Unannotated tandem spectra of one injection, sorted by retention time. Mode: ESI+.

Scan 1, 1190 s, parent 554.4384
295.1711;248,324.2116;37,354.2096;66,369.3444;11,372.2110;999,372.8466;40,413.2598;98,506.5262;12,510.3901;20,536.4666;119,537.4597;47

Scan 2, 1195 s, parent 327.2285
133.0007;101,135.1362;47,175.0567;35,177.0867;85,211.1575;87,215.1224;66,221.1607;36,239.1993;46,245.1857;46,250.9835;269,253.2238;47,255.1938;35,257.1438;47,261.2864;54,267.1522;58,269.2191;72,270.1825;37,271.1519;555,281.2215;186,282.3415;38,283.2225;78,284.2396;57,285.1707;120,291.1991;55,299.2417;276,308.2018;94,309.2091;999,310.3183;63

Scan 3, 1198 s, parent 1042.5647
289.1060;171,325.1572;17,475.3598;15,493.2314;486,494.1277;10,573.3320;137,609.2606;12,623.3771;15,625.3786;15,737.3992;17,741.4514;16,759.4198;20,777.3982;999,778.1293;22,778.8317;13,817.5126;17,857.5358;355,909.4233;57,927.6237;78,1025.4108;100

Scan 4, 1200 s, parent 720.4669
184.0059;636,185.1241;53,259.1548;187,333.3394;47,535.6183;70,543.3331;130,579.5311;145,581.2881;170,594.3739;24,599.3290;255,605.5721;36,614.4650;36,632.2621;32,637.4391;999,647.3731;32,649.5858;25,650.3104;27,655.3750;778,660.3751;24,671.5002;65,676.5161;27,684.3419;110,685.3174;59,686.3439;25,690.3798;48,702.5756;387,703.3904;744,711.2946;45

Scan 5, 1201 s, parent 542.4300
125.0756;20,139.0114;48,149.0692;61,150.0837;41,151.1205;51,152.0871;26,167.1004;38,168.1736;26,195.0976;580,196.1026;403,197.0695;55,209.1808;20,281.1558;894,282.1561;999,283.1523;224,311.2744;25,341.2227;23,358.2273;401,359.2240;665,360.2139;202,367.2194;44,493.5078;68,494.4342;32,497.4604;57,498.4472;29,523.4662;79,524.4195;79,525.3887;120

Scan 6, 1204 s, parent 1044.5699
289.1339;155,290.1758;124,493.3040;314,494.3345;500,495.3814;198,549.7486;31,573.4321;58,574.4238;140,575.3742;145,610.4913;59,738.3806;36,760.5275;37,761.4688;31,776.7762;37,777.4654;174,778.4601;838,779.3947;999,780.0919;69,857.6995;52,858.5159;131,859.5042;450,911.4744;127,924.7737;30,929.6428;114,1009.6385;65,1025.5923;40,1026.7570;209,1027.6902;212

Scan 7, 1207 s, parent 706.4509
184.0325;960,185.0384;46,235.2498;21,371.1902;27,373.1829;35,465.2068;42,466.1669;20,495.5060;23,503.3605;42,521.2725;233,523.4490;29,559.3482;136,565.4836;60,571.4462;25,577.2982;999,580.6165;61,603.5307;25,611.7032;22,615.4052;23,632.6359;59,633.5046;66,660.5096;27,670.4628;42,671.3497;83,674.2435;33,688.4567;375,689.5345;211,695.7361;19

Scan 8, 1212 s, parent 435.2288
193.1183;16,305.0753;46,323.1102;184,343.1697;13,361.1570;242,379.1748;999,389.1968;13,399.2340;16,417.2433;125

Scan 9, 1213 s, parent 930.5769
201.0852;85,255.1058;318,313.1902;522,401.2154;347,455.2411;433,513.3375;896,514.0965;12,529.2582;74,583.3781;27,601.3660;273,641.4361;37,655.3759;504,659.4204;11,713.4691;999,729.4617;106,783.4928;35,841.5217;218,859.5381;36,912.6955;32,913.6732;57,930.5857;20

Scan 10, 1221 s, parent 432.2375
270.2789;43,273.2424;50,278.1388;17,288.2524;22,289.0960;129,298.2451;23,312.2911;18,320.8645;69,322.8885;30,330.3157;15,331.2602;25,333.2646;15,349.2138;60,350.2794;18,361.2946;42,362.2899;17,375.1629;28,376.2130;57,386.2743;20,387.3261;27,396.3596;23,397.2916;30,403.3016;37,404.3658;26,413.3445;43,414.2790;200,415.2166;999,423.1848;35

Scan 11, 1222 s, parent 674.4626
184.0235;687,331.0755;64,387.2450;42,388.2034;60,465.4267;63,475.2541;58,489.4246;67,507.4087;55,527.3887;61,533.4691;112,540.4050;63,544.6793;104,545.3287;630,576.4374;63,581.5347;60,583.3983;79,600.7462;139,601.4174;637,604.5073;42,615.4691;87,618.3853;86,638.4133;89,639.5349;353,646.3005;48,656.4022;783,657.3918;999,658.0924;62,665.5135;145

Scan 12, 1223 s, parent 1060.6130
251.1670;55,265.1506;43,325.2454;35,327.2085;50,493.2952;80,535.3771;169,549.4520;193,659.6176;24,661.5271;26,741.3707;29,777.5499;46,779.6058;46,793.7369;37,814.5097;19,819.4992;999,832.4578;20,833.4996;854,834.4854;54,867.5367;48,875.5392;28,929.3632;22,975.9939;28,997.4837;32,1016.4962;38,1017.5789;35,1024.5564;18,1042.6562;118,1043.7079;134

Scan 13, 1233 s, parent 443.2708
119.1003;12,155.0779;19,270.1960;28,288.2479;92,289.3356;20,299.1665;15,316.1911;19,317.1698;16,331.1549;27,359.1719;18,369.1900;31,373.1728;28,383.3323;12,384.3812;15,385.1934;15,386.2585;61,387.1995;999,388.1622;62,396.3199;15,397.2858;35,401.2599;14,405.3105;13,407.3632;26,408.3490;15,415.3419;34,424.3607;69,425.3034;411,426.3490;45

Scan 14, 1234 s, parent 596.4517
140.9965;35,209.0340;10,237.0424;43,281.1179;200,286.3034;16,293.1234;30,304.2592;30,337.1770;999,338.1899;26,348.2155;11,414.2464;200,455.3784;19,510.4723;20,548.4333;13,578.3666;77,579.3561;40

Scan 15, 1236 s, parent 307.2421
145.0795;191,195.1094;158,201.1592;604,233.1595;16,237.2279;11,249.1427;27,251.0920;999,252.0306;21,261.3078;20,271.2674;11,272.2275;11,289.2079;76,290.2461;37

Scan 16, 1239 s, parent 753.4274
339.9566;221,361.3034;330,362.2872;24,364.3009;35,379.3326;999,389.2963;32,392.3306;195,393.3252;162,568.3974;23,612.5955;37,655.4236;71,671.4778;39,679.8588;82,692.4651;34,694.4659;36,697.4537;42,700.3953;22,704.5503;32,709.4547;26,717.5574;47,718.3684;28,719.4558;75,721.5533;36,723.3464;36,727.6384;32,734.7550;51,735.6443;420,736.5009;355

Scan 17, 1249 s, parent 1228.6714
265.1844;19,285.0855;38,325.2386;28,419.2552;212,547.4313;22,549.3657;318,569.3392;50,609.4649;50,701.4947;31,703.4470;254,741.3951;30,793.4233;68,833.5049;999,853.4965;145,893.3772;20,967.5956;39,987.5557;826,1025.8156;28,1051.5596;21,1077.6912;105,1078.9388;20,1117.7009;847,1119.6908;22,1142.4727;38,1193.4707;35,1209.9156;47,1210.9729;42,1211.9252;131

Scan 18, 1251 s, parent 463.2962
333.1349;29,351.1693;47,389.2001;621,389.8980;23,407.2270;999,408.2065;13,417.3102;12,427.3714;11,435.3428;11,445.2946;559,446.3011;13

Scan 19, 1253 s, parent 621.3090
184.0088;17,415.1209;23,509.2361;11,565.2681;999,566.2849;163,602.5177;17,603.4258;54,604.3910;21

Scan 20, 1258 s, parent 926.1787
339.9427;107,524.2087;16,534.1238;17,552.1006;999,552.7214;34,570.1076;158,665.4988;56,666.5419;33,909.0309;128

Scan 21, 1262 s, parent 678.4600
133.0648;226,145.1480;50,177.0910;999,184.0730;581,318.8414;43,531.4163;55

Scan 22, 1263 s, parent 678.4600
177.0191;999,177.8839;26,184.0041;323,185.0207;13,221.1181;18,233.1873;13,234.1414;10,247.1397;11,257.1957;16,291.1842;50,309.1328;16,335.2193;30,535.4504;10,537.4471;20,573.4175;12,617.5257;14,618.4021;43,647.8345;11,659.9144;13,660.7559;97,661.4758;501

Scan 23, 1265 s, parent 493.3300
135.0567;40,184.0984;48,209.0525;52,219.2661;22,237.2846;33,251.1111;40,255.1761;59,269.0498;267,307.1036;183,325.0865;999,327.1515;23,357.1493;32,363.1664;273,381.1771;404,393.1114;15,419.2650;391,420.2491;24,433.2386;30,436.2290;46,437.2581;464,447.3752;41,449.3419;22,455.3953;18,457.3112;75,474.6529;26,475.3646;222,476.3073;391,484.4554;125

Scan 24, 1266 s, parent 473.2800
151.1114;24,163.1226;34,311.1395;342,311.8344;16,323.1563;74,361.1719;17,365.2127;24,373.2065;17,389.2552;999,391.2119;14,399.2153;87,403.2095;19,417.2453;264,437.2832;13,455.3048;241

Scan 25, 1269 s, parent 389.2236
129.0287;215,136.9324;85,195.0995;61,196.0521;72,241.1471;79,245.0974;72,259.0757;70,269.2804;64,270.2606;68,279.1862;73,287.3280;62,288.2570;65,298.3592;346,299.3280;54,314.2982;56,315.2005;240,331.2572;56,332.2861;579,333.1807;999,342.3056;68,343.2032;85,345.2309;68,347.2463;49,353.2764;100,361.2470;88,370.3212;259,371.2776;809,372.2548;116

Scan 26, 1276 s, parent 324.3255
81.1148;71,86.0638;158,95.0286;72,102.0429;308,111.1084;69,137.0842;87,214.2139;72,226.2696;89,240.0945;120,242.2332;119,247.2803;118,249.2692;197,253.1299;71,254.1332;194,265.2546;115,267.1940;177,268.1403;370,269.2937;80,278.2345;125,280.3515;114,282.2463;153,288.2444;136,289.2868;124,292.3319;143,296.2545;403,306.2186;999,307.1943;382,309.2590;80

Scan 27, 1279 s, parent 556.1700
169.0451;19,197.1326;36,223.2445;10,241.0356;23,269.3251;11,270.2393;999,271.1888;24,283.1295;15,286.2635;14,288.3369;10,295.1264;101,296.1490;111,297.1246;484,304.2794;17,360.2385;27,372.2051;67,373.2085;120,374.2003;106,381.2685;17,415.2751;122,427.3252;11,500.4531;35,512.4456;26,520.1372;10,521.2948;17,537.4856;45,538.3722;125,539.4312;184

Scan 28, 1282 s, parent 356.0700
164.1171;76,177.0754;83,180.0853;625,192.1007;350,193.0714;57,227.1150;110,239.2156;23,266.9936;395,267.9861;328,269.0222;21,270.1219;29,281.2595;24,282.3105;29,283.1473;112,284.9804;71,286.0162;49,299.1784;92,300.1700;999,302.2343;21,320.2861;105,321.3824;25,327.2334;35,328.2458;69,337.3159;322,338.3011;518,339.2519;237,340.1400;26,341.2412;34

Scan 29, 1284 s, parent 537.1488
184.0445;144,277.2298;277,278.1792;76,281.1848;142,282.1463;91,327.2872;44,339.3492;45,364.3008;171,365.2564;93,382.3758;110,383.4711;42,401.2227;46,463.3779;50,467.2810;44,480.3243;56,481.2630;163,491.5039;53,493.4307;42,500.5761;58,501.4437;292,503.2301;55,504.1760;250,518.4472;441,519.5230;736,520.2466;753,521.1364;75,528.0261;999,528.8824;71

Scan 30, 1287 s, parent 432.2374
171.0826;122,172.1079;73,217.0829;32,270.2985;29,279.1924;125,280.1352;43,298.2311;40,305.1573;31,312.3861;54,317.2378;45,319.0605;44,320.9320;80,322.9144;62,331.2344;54,344.0041;46,349.2315;33,361.2194;138,362.2129;47,372.3259;36,375.2332;88,376.2157;142,385.3488;30,386.3101;34,403.3995;134,404.3069;59,413.3030;104,414.2620;327,415.2063;999

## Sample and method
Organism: Homo sapiens
Acquired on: LTQ Orbitrap Velos
Preparation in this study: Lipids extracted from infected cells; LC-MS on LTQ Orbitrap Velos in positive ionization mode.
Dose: MOI 5
Time: 72 h post-infection
Treatment: icSARS-CoV infection
Material: cells
Strain: 2B4
Method: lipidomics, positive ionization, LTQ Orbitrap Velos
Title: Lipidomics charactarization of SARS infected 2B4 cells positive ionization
